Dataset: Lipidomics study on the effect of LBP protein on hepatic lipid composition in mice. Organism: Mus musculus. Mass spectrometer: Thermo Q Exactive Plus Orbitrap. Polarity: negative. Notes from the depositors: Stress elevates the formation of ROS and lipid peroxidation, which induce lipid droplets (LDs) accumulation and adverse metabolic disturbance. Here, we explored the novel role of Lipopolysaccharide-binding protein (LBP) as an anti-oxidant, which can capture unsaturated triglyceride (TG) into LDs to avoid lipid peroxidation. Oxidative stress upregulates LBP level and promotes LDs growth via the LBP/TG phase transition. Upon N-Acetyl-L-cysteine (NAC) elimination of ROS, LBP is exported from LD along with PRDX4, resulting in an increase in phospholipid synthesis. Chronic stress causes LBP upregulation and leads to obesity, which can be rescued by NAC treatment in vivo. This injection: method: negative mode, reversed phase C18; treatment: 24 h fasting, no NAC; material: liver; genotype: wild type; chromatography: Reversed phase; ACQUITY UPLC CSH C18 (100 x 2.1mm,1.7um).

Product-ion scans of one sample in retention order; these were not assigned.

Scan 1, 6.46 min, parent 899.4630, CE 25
strong (>30%): 328.9955
medium (5-30%): 591.2272 545.2237 310.9846 255.2334 301.2074 807.4362 805.7404 152.9938 576.0043 197.2317 154.0004

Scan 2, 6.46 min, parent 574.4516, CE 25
strong (>30%): 574.4515

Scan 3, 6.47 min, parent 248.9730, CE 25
strong (>30%): 248.9730
weak (<5%): 112.9847 154.9727

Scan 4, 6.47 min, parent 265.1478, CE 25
strong (>30%): 265.1476
medium (5-30%): 96.9590

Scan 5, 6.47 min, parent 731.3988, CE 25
strong (>30%): 115.9197 158.9747
medium (5-30%): 100.9329
weak (<5%): 687.5327 301.2161 136.0795 726.9825 432.8165 138.1693

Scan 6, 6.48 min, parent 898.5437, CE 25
strong (>30%): 255.2321 227.7352 255.1757
medium (5-30%): 604.0755 279.2360 645.7887 397.6505 172.9191 579.1520 219.1953

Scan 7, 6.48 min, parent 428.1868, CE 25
strong (>30%): 99.9248 383.1888 301.2391 301.2025 115.9196 355.0213
medium (5-30%): 110.9487 99.9314 194.0563 390.3951

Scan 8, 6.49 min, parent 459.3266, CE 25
strong (>30%): 459.3270
weak (<5%): 229.2302 301.2165 333.2322

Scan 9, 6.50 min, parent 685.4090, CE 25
strong (>30%): 112.9846
medium (5-30%): 226.8296
weak (<5%): 301.2398 301.2072 515.9312 468.5112 110.9413 551.2281 226.8517 330.4075 340.2417 158.8077 360.9436

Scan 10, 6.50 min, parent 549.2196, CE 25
strong (>30%): 503.2167 227.7792
medium (5-30%): 301.2251 267.2788 395.6689 373.2317

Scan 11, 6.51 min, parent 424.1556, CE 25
strong (>30%): 379.1583 99.9243 115.9193 143.0803 237.1584 142.9150

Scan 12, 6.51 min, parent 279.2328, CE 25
strong (>30%): 279.2327
weak (<5%): 228.9910

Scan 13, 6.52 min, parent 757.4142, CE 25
strong (>30%): 115.9196 158.9747
medium (5-30%): 301.2221 692.6580 168.0709
weak (<5%): 83.1065

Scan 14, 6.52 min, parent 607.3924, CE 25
strong (>30%): 277.1228
medium (5-30%): 607.3849 119.0034 301.2079 573.2010 168.0549 445.1744

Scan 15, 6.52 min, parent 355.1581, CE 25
strong (>30%): 355.1575
medium (5-30%): 116.9275 115.9199 99.9248 226.7683
weak (<5%): 343.1601 301.2304 110.9432 113.0853 200.1052 161.0213

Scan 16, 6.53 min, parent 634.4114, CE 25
strong (>30%): 277.1248 301.2214 423.0389 480.1342

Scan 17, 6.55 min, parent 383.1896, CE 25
strong (>30%): 383.1888
medium (5-30%): 116.9271 99.9247 301.2137 115.9193 100.9240
weak (<5%): 301.2476 146.9303 113.0075 207.8613

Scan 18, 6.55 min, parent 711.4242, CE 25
strong (>30%): 112.9846
medium (5-30%): 575.4545 110.9515 312.0229 297.8762

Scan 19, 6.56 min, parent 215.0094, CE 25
strong (>30%): 215.0093
weak (<5%): 215.1280 214.9595 215.0485 215.0571

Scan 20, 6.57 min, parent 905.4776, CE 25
strong (>30%): 279.2328 769.5038
medium (5-30%): 303.2340 241.0125 601.2831 279.1986 439.2256 152.9954 301.2300 283.2946

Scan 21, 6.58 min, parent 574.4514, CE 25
strong (>30%): 574.4511
weak (<5%): 574.6671

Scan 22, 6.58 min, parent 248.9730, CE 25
strong (>30%): 248.9729
weak (<5%): 112.9846 154.9729

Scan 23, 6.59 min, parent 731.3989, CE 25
strong (>30%): 158.9747 115.9195
medium (5-30%): 301.2420 301.2020 626.7596 282.9982 110.9464 168.0624

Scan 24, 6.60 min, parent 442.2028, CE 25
strong (>30%): 397.2057 115.9197 301.2309 99.9250
medium (5-30%): 116.9281 144.9230 125.0641 97.0065 110.9436

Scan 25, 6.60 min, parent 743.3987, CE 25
strong (>30%): 115.9198 158.9743
medium (5-30%): 279.2339 218.1552 194.1211 525.1838 210.0265 697.5208

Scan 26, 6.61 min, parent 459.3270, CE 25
strong (>30%): 459.3271
medium (5-30%): 226.9848 301.2369
weak (<5%): 158.1836 301.2021 452.5358 340.1038 80.0200

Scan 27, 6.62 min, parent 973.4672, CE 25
strong (>30%): 769.5042 279.2339
medium (5-30%): 301.2204 585.7164 476.4086 110.9545 287.0607

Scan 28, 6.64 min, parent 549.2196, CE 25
strong (>30%): 227.7883 301.2192 503.2216 128.2879 80.2323 97.4025 216.4568 76.4981 109.2536

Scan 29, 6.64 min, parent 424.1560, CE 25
strong (>30%): 99.9246 115.9194 301.2282 379.1578
medium (5-30%): 116.9273 355.8091

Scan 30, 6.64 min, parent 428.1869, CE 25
strong (>30%): 99.9241 115.9194 383.1866 301.2376 334.0425 144.9105

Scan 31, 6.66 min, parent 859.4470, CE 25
strong (>30%): 115.9199 158.9748 227.9517 551.3382
medium (5-30%): 641.3676 277.1811 168.0741 301.2098 205.1586 110.9550 379.1111 297.3629 103.8696 244.3090 169.1602 78.9710

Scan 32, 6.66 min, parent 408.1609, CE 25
strong (>30%): 301.2292 99.9246 364.1703 115.9202 110.9525
medium (5-30%): 93.8592

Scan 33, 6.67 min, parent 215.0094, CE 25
strong (>30%): 215.0093
weak (<5%): 215.1279 215.0580 215.0482 214.9606

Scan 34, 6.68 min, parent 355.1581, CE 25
strong (>30%): 355.1582
medium (5-30%): 116.9278 115.9195
weak (<5%): 99.9244 101.0059 113.8635

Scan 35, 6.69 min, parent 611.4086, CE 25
strong (>30%): 301.2237 158.9735 366.0676 602.6732 268.8269 89.8594 280.9378

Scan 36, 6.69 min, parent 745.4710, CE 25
strong (>30%): 699.4626
medium (5-30%): 281.2502 301.2258 458.2599 128.8513 201.8325

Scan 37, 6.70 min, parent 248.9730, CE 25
strong (>30%): 248.9728
weak (<5%): 112.9845 154.9726

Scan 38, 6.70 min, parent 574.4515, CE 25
strong (>30%): 574.4509
weak (<5%): 143.6089

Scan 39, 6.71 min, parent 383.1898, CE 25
strong (>30%): 383.1893
medium (5-30%): 116.9273 99.9247 301.2324
weak (<5%): 100.9250

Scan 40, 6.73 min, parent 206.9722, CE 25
strong (>30%): 162.9820 206.9725
medium (5-30%): 118.9920 164.8945 121.0288
weak (<5%): 163.1121 163.0395 163.0752 163.0041 109.0650 75.0023

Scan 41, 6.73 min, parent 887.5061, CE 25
strong (>30%): 279.2331 819.5184 329.2488
medium (5-30%): 226.9828 301.2343 285.2583 303.2352 832.9191 231.7827 538.1333 461.6505 86.9695

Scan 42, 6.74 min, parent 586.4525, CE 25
strong (>30%): 586.4524
weak (<5%): 301.2231 323.8300 138.1224 379.7064

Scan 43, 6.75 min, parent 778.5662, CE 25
strong (>30%): 778.5682
medium (5-30%): 255.2326 301.2255
weak (<5%): 343.2292 452.2788 574.4575 110.9403 131.9122 580.2152 747.5690 305.0329 287.2335 336.7766

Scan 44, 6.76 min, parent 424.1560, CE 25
strong (>30%): 301.2354 115.9194 379.1566 99.9247 168.0269 188.2185 144.9222 197.2421 349.2055

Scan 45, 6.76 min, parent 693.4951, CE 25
strong (>30%): 301.2099 279.2315 179.0497 441.3408 292.7013

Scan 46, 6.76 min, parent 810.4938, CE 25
strong (>30%): 301.2101 255.2321 279.2347 317.1762 480.3186 750.5039 288.3271 197.2322 152.9960

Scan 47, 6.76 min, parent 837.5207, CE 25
strong (>30%): 837.5148 279.2336 277.2176 769.5020
medium (5-30%): 113.0231 75.0078 327.2335 144.9156 747.2266 107.9583 185.0253 87.9189 85.0284

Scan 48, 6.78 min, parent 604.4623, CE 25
strong (>30%): 604.4620
medium (5-30%): 301.2215
weak (<5%): 502.3989 272.8618 226.9614 151.1129

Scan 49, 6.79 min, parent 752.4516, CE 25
strong (>30%): 752.4546 317.1748
medium (5-30%): 255.2325 273.1857 279.2325 115.9196 196.0386 301.2199 555.2531 97.0253 112.9845

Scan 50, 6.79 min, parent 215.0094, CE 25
strong (>30%): 215.0093
weak (<5%): 215.1280 215.0588 214.9610 214.9704 215.0483

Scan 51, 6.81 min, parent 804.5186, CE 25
strong (>30%): 281.2502 804.5231 343.2268 255.2339
medium (5-30%): 744.5511 478.2957 114.0504
